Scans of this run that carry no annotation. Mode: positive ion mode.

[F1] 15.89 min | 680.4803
strong (>30%): 607.3867 663.4489
medium (5-30%): 495.2635 551.3237 680.4741
weak (<5%): 439.2022

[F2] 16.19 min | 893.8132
strong (>30%): 893.8226
medium (5-30%): 59.0624 828.6575 846.6651 858.7029 876.7144
weak (<5%): 323.0968 324.1001 575.3800 576.3765 592.3643 594.3767 699.4839 816.6355 816.6786 846.7019

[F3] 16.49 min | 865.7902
strong (>30%): 805.5924 865.7892
medium (5-30%): 59.0627 787.5712
weak (<5%): 787.6008

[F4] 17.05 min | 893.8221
strong (>30%): 893.8228
medium (5-30%): 59.0629 828.6586 846.6666 858.7104
weak (<5%): 323.0963 324.0973 576.3813 592.3707 699.4920 833.6249 835.5594 858.6674 876.6806 876.7101

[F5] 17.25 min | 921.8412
strong (>30%): 59.0634 685.4271 861.5919
medium (5-30%): 259.0638 576.4956

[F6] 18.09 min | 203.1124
strong (>30%): 82.9987 101.0090 143.0553
medium (5-30%): 111.0043 119.0196 143.0191 161.0308 161.0667 161.9683 203.1119
weak (<5%): 128.9547 173.1066

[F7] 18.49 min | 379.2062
strong (>30%): 214.9532 258.9522
medium (5-30%): 149.0221 154.9316 172.9440 196.9417 216.9473 232.9646 256.9628 256.9984 274.9739 275.0090 276.9583 318.9598 319.0015
weak (<5%): 195.0327 260.9568 298.9497

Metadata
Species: Mus musculus
Method: positive ion mode
Genotype: db/db diabetic
Material: Plasma
Health: diabetic
Dataset: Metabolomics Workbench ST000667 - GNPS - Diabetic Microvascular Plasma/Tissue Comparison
